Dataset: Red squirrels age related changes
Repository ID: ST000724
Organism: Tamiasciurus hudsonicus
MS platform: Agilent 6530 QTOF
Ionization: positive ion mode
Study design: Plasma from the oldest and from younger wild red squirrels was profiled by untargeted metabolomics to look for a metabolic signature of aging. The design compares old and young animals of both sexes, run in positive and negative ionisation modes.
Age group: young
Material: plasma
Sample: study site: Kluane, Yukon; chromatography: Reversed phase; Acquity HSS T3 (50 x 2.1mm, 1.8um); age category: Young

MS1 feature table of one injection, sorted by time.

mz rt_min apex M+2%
143.037 0.42 3.2e3 -
141.005 0.49 6.4e3 -
99.980 0.49 3.0e3 -
143.002 0.50 3.4e3 -
128.019 0.51 1.3e4 -
114.988 0.51 1.2e4 -
68.983 0.51 1.0e4 -
66.019 0.51 9.6e3 -
142.034 0.51 9.1e3 -
167.013 0.51 4.8e3 -
156.014 0.51 4.1e3 -
160.994 0.51 4.0e3 -
213.963 0.51 3.0e3 -
129.018 0.51 2.8e3 -
265.016 0.51 1.2e4 -
198.940 0.51 7.4e3 -
239.967 0.51 7.0e3 -
266.017 0.51 4.4e3 -
267.014 0.51 4.2e3 -
183.964 0.51 4.1e3 -
143.032 0.51 3.4e3 -
116.071 0.52 1.4e4 -
130.086 0.52 1.3e4 -
115.086 0.52 9.1e3 -
268.949 0.52 5.3e3 -
270.947 0.52 3.5e3 -
382.928 0.52 3.0e3 -
70.065 0.52 2.9e3 -
64.016 0.53 1.4e4 -
146.165 0.53 9.1e3 -
250.951 0.53 7.9e3 -
318.938 0.53 6.2e3 -
386.925 0.53 4.5e3 -
204.956 0.54 1.8e4 -
340.933 0.54 1.4e4 -
288.920 0.54 5.4e3 -
476.907 0.55 1.2e4 19
544.895 0.55 1.2e4 -
680.870 0.55 1.1e4 -
748.858 0.55 1.1e4 -
612.883 0.55 1.1e4 -
816.845 0.55 9.6e3 -
884.832 0.55 9.0e3 -
169.095 0.55 8.2e3 -
313.036 0.55 8.1e3 -
155.079 0.55 7.5e3 -
516.998 0.55 4.1e3 -
424.896 0.55 4.0e3 -
862.838 0.55 3.3e3 -
974.814 0.56 1.5e4 -
327.052 0.56 1.1e4 -
446.889 0.56 8.9e3 -
378.901 0.56 7.6e3 -
174.938 0.56 5.6e3 -
106.950 0.56 4.4e3 -
310.913 0.56 3.8e3 -
463.026 0.56 3.6e3 -
259.064 0.56 3.1e3 -
245.048 0.56 3.0e3 -
177.061 0.56 1.1e4 -
191.076 0.57 1.8e4 -
420.885 0.57 1.5e4 -
342.869 0.57 8.8e3 -
148.935 0.57 6.0e3 -
344.865 0.57 5.3e3 -
234.894 0.57 5.1e3 -
208.891 0.58 1.4e4 -
264.852 0.58 6.9e3 -
392.796 0.58 6.7e3 -
266.849 0.58 6.5e3 -
390.799 0.58 5.1e3 -
450.754 0.58 4.6e3 -
332.840 0.58 4.3e3 -
576.701 0.58 3.3e3 -
518.743 0.58 3.2e3 -
394.793 0.58 3.0e3 -
256.820 0.59 8.4e3 -
198.862 0.59 7.1e3 -
196.865 0.59 7.0e3 -
138.905 0.59 6.5e3 -
140.903 0.59 5.2e3 -
382.766 0.59 5.0e3 -
324.807 0.59 4.4e3 -
440.725 0.59 4.0e3 -
442.721 0.59 3.7e3 -
508.711 0.59 3.0e3 -
322.812 0.59 2.9e3 -
510.710 0.59 2.9e3 -
498.683 0.59 2.8e3 -
348.079 0.60 1.3e4 -
96.921 0.61 5.7e3 -
334.836 0.61 3.6e3 -
378.905 0.65 9.3e3 -
494.825 0.65 7.0e3 -
181.009 0.66 1.7e4 -
223.070 0.66 5.7e3 -
194.015 0.66 3.0e3 -
471.037 0.67 4.2e3 -
493.021 0.67 3.6e3 -
496.152 0.67 3.3e3 -
594.176 0.68 1.2e4 -
528.141 0.68 6.3e3 -
689.199 0.68 5.0e3 -
151.141 0.71 1.2e4 -
405.006 0.71 9.6e3 -
662.978 0.71 4.2e3 -
448.964 0.71 3.8e3 -
258.979 0.72 1.7e4 -
128.106 0.72 1.4e4 -
119.015 0.72 1.2e4 -
147.025 0.72 9.3e3 -
170.113 0.72 7.0e3 -
219.168 0.72 6.7e3 -
198.086 0.72 6.0e3 -
376.058 0.72 4.8e3 -
373.019 0.72 4.5e3 -
95.009 0.72 4.3e3 -
65.005 0.72 3.1e3 -
139.003 0.73 1.2e4 -
258.110 0.73 1.0e4 -
157.013 0.73 9.6e3 -
176.103 0.73 9.2e3 -
310.112 0.73 8.5e3 -
90.053 0.73 5.0e3 -
111.007 0.73 4.0e3 -
895.000 0.73 2.9e3 -
697.987 0.73 2.9e3 -
879.024 0.74 1.8e4 12
922.992 0.74 1.5e4 10
708.978 0.74 1.1e4 -
235.164 0.74 1.1e4 -
407.042 0.74 9.8e3 -
466.981 0.74 6.3e3 -
944.971 0.74 5.5e3 -
794.004 0.74 4.6e3 -
680.990 0.74 3.8e3 -
916.980 0.74 3.6e3 -
579.113 0.74 2.9e3 -
702.974 0.74 2.9e3 -
417.059 0.75 7.5e3 -
494.970 0.75 6.2e3 -
290.133 0.75 5.5e3 -
730.962 0.75 4.9e3 -
229.150 0.75 3.5e3 -
488.963 0.75 2.9e3 -
175.114 0.76 1.4e4 -
439.043 0.76 1.2e4 -
316.938 0.76 8.0e3 -
156.072 0.76 4.4e3 -
261.010 0.77 8.1e3 -
171.028 0.77 4.9e3 -
225.033 0.77 4.1e3 -
82.945 0.78 3.5e3 -
263.011 0.78 3.1e3 -
339.092 0.79 3.8e3 -
191.041 0.80 4.0e3 -
192.962 0.80 3.8e3 -
373.029 0.80 3.3e3 -
178.998 0.81 1.1e4 -
173.042 0.81 3.6e3 -
200.976 0.81 2.8e3 -
157.012 0.81 9.6e3 -
194.024 0.81 8.4e3 -
247.018 0.81 5.0e3 -
143.032 0.81 4.5e3 -
160.132 0.82 1.3e4 -
181.011 0.82 6.8e3 -
197.007 0.83 7.3e3 -
113.024 0.83 6.0e3 -
205.052 0.83 5.6e3 -
293.098 0.83 3.6e3 -
175.004 0.84 1.3e4 -
276.109 0.84 6.6e3 -
91.039 0.84 5.0e3 -
143.566 0.84 2.8e3 -
231.978 0.84 2.8e3 -
259.094 0.85 1.3e4 -
257.146 0.85 6.0e3 -
281.076 0.85 4.6e3 -
324.083 0.85 4.1e3 -
258.115 0.85 3.7e3 -
425.184 0.85 3.2e3 -
190.084 0.85 3.1e3 -
63.045 0.85 3.1e3 -
247.195 0.85 3.0e3 -
174.027 0.86 1.6e4 -
325.048 0.86 7.9e3 -
181.013 0.86 6.4e3 -
170.073 0.86 5.2e3 -
233.982 0.86 3.3e3 -
354.079 0.86 6.1e3 -
155.042 0.86 4.6e3 -
266.118 0.86 3.7e3 -
143.117 0.87 3.7e3 -
261.093 0.88 2.8e3 -
55.055 0.89 1.4e4 -
254.126 0.89 9.6e3 -
162.053 0.89 7.6e3 -
214.067 0.89 4.0e3 -
128.071 0.89 3.6e3 -
219.097 0.90 9.2e3 -
166.083 0.90 6.1e3 -
247.181 0.90 2.8e3 -
190.995 0.92 9.1e3 -
229.036 0.92 4.7e3 -
189.126 0.92 4.3e3 -
74.025 0.93 4.9e3 -
267.061 0.94 1.1e4 -
124.042 0.94 8.4e3 -
212.056 0.94 4.9e3 -
186.106 0.94 3.8e3 -
213.043 0.95 2.9e3 -
233.012 0.96 1.3e4 -
174.051 0.96 9.9e3 -
266.126 0.96 9.0e3 -
192.071 0.96 3.1e3 -
173.046 0.96 3.8e3 -
233.112 0.96 3.1e3 -
194.026 0.97 6.2e3 -
158.118 0.97 4.1e3 -
187.060 0.97 3.5e3 -
219.023 0.98 3.3e3 -
172.042 0.99 1.8e4 -
157.049 0.99 6.7e3 -
91.041 0.99 3.1e3 -
286.100 1.00 1.1e4 -
56.052 1.00 7.6e3 -
154.049 1.01 8.0e3 -
123.046 1.01 5.4e3 -
102.057 1.01 5.4e3 -
110.014 1.01 2.8e3 -
114.058 1.01 4.5e3 -
119.048 1.01 4.0e3 -
169.040 1.02 1.0e4 -
119.019 1.02 4.7e3 -
95.012 1.02 3.5e3 -
280.141 1.03 4.2e3 -
168.101 1.04 1.2e4 -
451.009 1.04 7.7e3 -
665.019 1.04 4.9e3 -
58.068 1.04 3.0e3 -
175.023 1.05 1.5e4 -
429.028 1.05 1.4e4 7
157.018 1.05 8.2e3 -
129.110 1.05 7.3e3 -
407.044 1.05 6.4e3 -
373.036 1.05 5.5e3 -
643.035 1.05 4.2e3 -
193.038 1.05 4.0e3 -
409.028 1.05 2.9e3 -
252.975 1.05 2.9e3 -
139.006 1.06 1.2e4 -
351.057 1.06 1.1e4 -
230.994 1.06 8.1e3 -
210.061 1.06 5.1e3 -
116.107 1.06 5.1e3 -
111.011 1.06 4.2e3 -
409.024 1.06 4.1e3 -
212.012 1.06 3.1e3 -
437.976 1.06 2.9e3 -
101.027 1.08 1.1e4 -
141.020 1.08 8.1e3 -
163.002 1.09 5.6e3 -
156.073 1.10 5.1e3 -
273.088 1.11 1.7e4 5
181.014 1.11 3.9e3 -
208.069 1.12 5.8e3 -
123.058 1.13 1.7e4 -
404.180 1.13 3.1e3 -
143.037 1.14 1.2e4 -
202.112 1.14 4.3e3 -
135.009 1.15 3.0e3 -
229.038 1.16 1.2e4 -
172.046 1.16 1.8e4 -
226.056 1.16 3.7e3 -
427.113 1.19 9.5e3 -
121.051 1.20 1.8e4 -
166.068 1.21 9.0e3 -
141.071 1.21 3.4e3 -
140.072 1.21 1.2e4 -
188.046 1.21 3.5e3 -
205.071 1.21 3.2e3 -
148.104 1.22 1.0e4 -
84.049 1.22 9.9e3 -
162.117 1.22 7.5e3 -
259.100 1.22 3.0e3 -
157.050 1.22 2.8e3 -
154.051 1.24 1.3e4 -
167.083 1.24 9.3e3 -
175.122 1.24 4.3e3 -
90.057 1.24 4.1e3 -
230.161 1.24 3.3e3 -
187.061 1.25 4.0e3 -
208.067 1.25 3.2e3 -
128.106 1.26 6.7e3 -
161.100 1.26 3.9e3 -
147.072 1.27 1.1e4 -
192.070 1.27 6.4e3 -
158.116 1.27 3.1e3 -
114.055 1.27 2.9e3 -
185.044 1.27 2.9e3 -
167.077 1.28 1.2e4 -
88.039 1.29 1.3e4 -
125.020 1.29 1.0e4 -
145.096 1.29 5.4e3 -
175.021 1.29 3.2e3 -
147.001 1.30 8.0e3 -
197.985 1.30 3.7e3 -
233.058 1.31 5.7e3 -
149.018 1.31 6.5e3 -
162.111 1.31 6.5e3 -
247.049 1.31 5.4e3 -
124.030 1.31 4.7e3 -
263.021 1.31 4.1e3 -
337.106 1.31 3.6e3 -
326.087 1.31 3.3e3 -
351.094 1.32 4.7e3 -
175.117 1.32 3.8e3 -
230.156 1.32 3.8e3 -
147.114 1.33 7.3e3 -
123.043 1.34 1.4e4 -
147.042 1.34 1.2e4 -
119.048 1.34 6.7e3 -
472.143 1.34 4.5e3 -
363.153 1.34 3.3e3 -
171.062 1.35 7.8e3 -
450.161 1.35 7.4e3 -
164.074 1.35 3.6e3 -
280.091 1.35 3.0e3 -
220.035 1.35 3.0e3 -
222.082 1.36 6.1e3 -
229.033 1.36 3.2e3 -
185.042 1.36 6.2e3 -
185.045 1.37 6.0e3 -
148.097 1.37 3.0e3 -
113.035 1.39 9.8e3 -
267.059 1.39 8.7e3 -
245.079 1.39 4.4e3 -
613.159 1.40 1.2e4 18
206.102 1.40 3.0e3 -
635.142 1.40 2.9e3 -
308.080 1.41 5.8e3 -
298.083 1.41 1.1e4 -
69.070 1.43 8.5e3 -
160.128 1.43 4.5e3 -
188.127 1.43 4.2e3 -
284.099 1.43 3.7e3 -
289.211 1.45 3.1e3 -
200.127 1.47 4.2e3 -
145.096 1.47 3.2e3 -
499.165 1.47 9.1e3 -
439.179 1.47 3.2e3 -
241.154 1.49 3.7e3 -
408.149 1.50 6.6e3 -
314.124 1.50 5.8e3 -
147.076 1.51 8.4e3 -
575.126 1.52 7.7e3 -
437.140 1.52 3.2e3 -
561.156 1.52 5.2e3 -
220.066 1.53 3.8e3 -
176.069 1.54 9.8e3 -
432.238 1.54 4.5e3 -
174.125 1.55 3.7e3 -
329.143 1.55 3.4e3 -
238.155 1.61 8.9e3 -
432.233 1.62 3.7e3 -
278.125 1.63 5.6e3 -
210.079 1.69 4.2e3 -
129.065 1.69 3.1e3 -
185.042 1.71 3.4e3 -
232.063 1.72 8.9e3 -
227.054 1.72 7.2e3 -
130.079 1.72 6.8e3 -
215.024 1.72 3.4e3 -
203.062 1.72 5.8e3 -
194.117 1.72 3.0e3 -
105.528 1.72 2.9e3 -
150.056 1.72 2.8e3 -
222.084 1.73 3.2e3 -
251.065 1.73 2.9e3 -
296.197 1.77 5.8e3 -
142.086 1.77 4.6e3 -
230.138 1.77 3.6e3 -
147.115 1.77 3.4e3 -
139.052 1.78 2.8e3 -
166.048 1.79 1.3e4 -
128.070 1.80 4.4e3 -
160.077 1.81 1.4e4 -
177.102 1.81 9.9e3 -
221.092 1.81 8.5e3 -
203.070 1.81 5.6e3 -
499.165 1.82 4.9e3 11
268.104 1.82 1.7e4 -
115.039 1.82 4.1e3 -
176.050 1.82 3.7e3 -
189.012 1.82 2.8e3 -
139.047 1.83 5.3e3 -
293.244 1.84 1.7e4 -
136.041 1.84 9.9e3 -
294.242 1.84 3.6e3 -
